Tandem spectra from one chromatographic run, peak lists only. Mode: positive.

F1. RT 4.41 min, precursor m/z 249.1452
109.098; 4 / 112.993; 4 / 121.064; 4 / 127.078; 5 / 141.072; 5 / 142.016; 5 / 147.069; 4 / 149.094; 5 / 159.120; 4 / 163.074; 4 / 176.071; 5 / 181.088; 4 / 183.070; 4 / 186.101; 5 / 187.057; 6 / 187.145; 4 / 189.086; 4 / 189.126; 4 / 191.103; 5 / 204.150; 5 / 216.188; 4 / 228.100; 5 / 231.138; 3 / 232.077; 4 / 245.038; 5 / 247.129; 43 / 247.206; 4 / 249.144; 100

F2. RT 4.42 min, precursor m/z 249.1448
93.066; 5 / 105.068; 7 / 109.063; 5 / 121.101; 6 / 123.047; 5 / 125.096; 7 / 127.076; 5 / 131.082; 9 / 135.080; 4 / 149.096; 5 / 152.063; 4 / 155.969; 4 / 167.041; 5 / 169.070; 5 / 173.132; 7 / 175.102; 4 / 181.101; 5 / 189.117; 4 / 200.139; 4 / 204.077; 6 / 206.098; 6 / 212.130; 5 / 228.109; 4 / 231.135; 6 / 233.147; 4 / 234.107; 4 / 247.128; 18 / 249.144; 100

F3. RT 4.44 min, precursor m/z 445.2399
95.082; 10 / 99.044; 11 / 121.064; 13 / 131.085; 12 / 137.095; 18 / 147.115; 14 / 165.086; 15 / 177.092; 10 / 183.134; 12 / 189.111; 12 / 209.152; 15 / 227.126; 71 / 239.127; 100 / 245.134; 20 / 257.134; 35 / 261.109; 14 / 277.221; 12 / 289.175; 10 / 317.175; 11 / 409.213; 37 / 410.227; 11 / 411.238; 26 / 413.255; 14 / 425.246; 14 / 427.230; 79 / 428.236; 14 / 429.239; 16 / 443.244; 12

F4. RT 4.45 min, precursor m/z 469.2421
95.084; 16 / 99.014; 11 / 125.059; 11 / 127.078; 12 / 133.100; 11 / 147.117; 11 / 155.102; 16 / 159.118; 11 / 163.115; 11 / 179.105; 12 / 188.053; 11 / 207.093; 11 / 209.149; 11 / 227.125; 21 / 234.041; 11 / 261.109; 29 / 267.156; 14 / 281.151; 12 / 283.198; 11 / 335.208; 12 / 344.174; 11 / 415.253; 14 / 435.278; 25 / 449.236; 13 / 451.231; 17 / 455.270; 16 / 467.220; 36 / 469.245; 100

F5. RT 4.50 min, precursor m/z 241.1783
99.079; 9 / 105.032; 75 / 106.037; 16 / 107.079; 12 / 117.038; 11 / 119.047; 10 / 121.099; 9 / 123.080; 16 / 125.092; 9 / 155.107; 9 / 163.074; 100 / 164.076; 24 / 165.025; 9 / 170.067; 10 / 181.055; 12 / 189.126; 9 / 191.073; 10 / 197.066; 10 / 199.165; 9 / 205.157; 9 / 208.078; 11 / 214.016; 9 / 214.089; 9 / 220.105; 10 / 223.167; 16 / 228.142; 10 / 239.086; 27 / 241.182; 9

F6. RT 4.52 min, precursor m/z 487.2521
135.080; 7 / 147.044; 7 / 151.109; 6 / 161.095; 8 / 227.127; 48 / 227.165; 7 / 228.127; 12 / 239.131; 6 / 243.120; 11 / 245.135; 22 / 261.103; 6 / 265.144; 10 / 281.131; 5 / 283.153; 5 / 299.148; 20 / 300.157; 6 / 327.229; 6 / 349.197; 6 / 365.197; 20 / 433.295; 7 / 451.230; 24 / 451.269; 8 / 451.313; 6 / 452.237; 6 / 467.270; 6 / 469.241; 100 / 470.246; 20 / 471.242; 8

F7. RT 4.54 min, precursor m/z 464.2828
93.072; 10 / 105.032; 31 / 106.032; 16 / 121.099; 18 / 125.096; 11 / 149.020; 32 / 149.059; 45 / 150.063; 16 / 151.008; 11 / 177.102; 12 / 193.084; 32 / 203.142; 16 / 227.127; 30 / 228.136; 11 / 229.044; 11 / 234.169; 11 / 237.074; 39 / 241.143; 33 / 245.136; 48 / 253.141; 11 / 259.153; 25 / 341.099; 27 / 411.234; 62 / 429.245; 100 / 430.247; 29 / 431.232; 11 / 447.260; 12 / 457.763; 11

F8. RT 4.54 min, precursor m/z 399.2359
99.044; 9 / 103.054; 9 / 109.103; 11 / 121.100; 15 / 143.006; 9 / 146.094; 10 / 147.006; 9 / 150.126; 9 / 153.095; 16 / 171.102; 23 / 193.118; 18 / 201.111; 10 / 207.061; 9 / 209.116; 13 / 211.135; 22 / 227.123; 13 / 247.131; 10 / 307.221; 10 / 347.216; 13 / 361.229; 14 / 362.250; 12 / 363.251; 14 / 379.264; 15 / 380.246; 14 / 385.268; 12 / 386.314; 9 / 397.217; 11 / 399.235; 100

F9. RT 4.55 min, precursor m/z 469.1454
105.066; 3 / 122.107; 2 / 125.097; 5 / 143.080; 2 / 179.065; 3 / 183.104; 3 / 191.141; 2 / 207.140; 3 / 209.116; 2 / 231.115; 3 / 233.071; 3 / 245.063; 2 / 255.130; 2 / 261.110; 5 / 283.150; 3 / 289.224; 2 / 319.143; 2 / 348.106; 2 / 351.217; 3 / 415.258; 2 / 419.248; 2 / 433.247; 2 / 435.278; 4 / 436.307; 2 / 453.253; 2 / 466.249; 8 / 467.255; 7 / 469.145; 100

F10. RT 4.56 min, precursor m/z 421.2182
125.056; 8 / 142.999; 10 / 161.090; 7 / 195.125; 7 / 197.016; 7 / 211.095; 20 / 212.099; 6 / 217.122; 6 / 230.143; 6 / 233.116; 29 / 245.132; 10 / 254.093; 7 / 257.114; 6 / 261.109; 8 / 263.121; 7 / 277.211; 7 / 364.209; 7 / 368.233; 7 / 383.162; 6 / 384.294; 7 / 385.256; 18 / 400.235; 7 / 401.227; 10 / 402.219; 10 / 403.247; 13 / 419.141; 7 / 419.241; 46 / 421.218; 100

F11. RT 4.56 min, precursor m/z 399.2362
125.051; 12 / 125.094; 16 / 129.053; 10 / 141.051; 11 / 146.109; 12 / 157.099; 10 / 171.100; 19 / 183.096; 12 / 189.113; 16 / 193.121; 25 / 194.131; 13 / 210.151; 10 / 211.130; 60 / 212.137; 17 / 227.128; 65 / 251.201; 10 / 269.180; 13 / 289.183; 12 / 306.184; 11 / 314.123; 10 / 328.136; 10 / 363.170; 11 / 364.209; 10 / 365.230; 13 / 372.240; 12 / 374.187; 17 / 379.248; 11 / 399.235; 100

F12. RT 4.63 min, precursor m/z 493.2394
107.085; 7 / 125.095; 5 / 137.094; 6 / 183.099; 5 / 191.141; 6 / 201.111; 4 / 209.158; 5 / 211.135; 4 / 231.133; 4 / 236.168; 5 / 245.138; 6 / 249.110; 6 / 260.150; 4 / 276.196; 8 / 293.224; 5 / 302.099; 5 / 315.193; 4 / 328.162; 4 / 360.145; 5 / 401.220; 7 / 441.308; 4 / 457.296; 5 / 473.351; 7 / 477.313; 5 / 479.300; 5 / 491.258; 12 / 491.290; 7 / 493.243; 100

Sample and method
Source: Homo sapiens
Instrument: maXis
Material: skin swab
Dataset: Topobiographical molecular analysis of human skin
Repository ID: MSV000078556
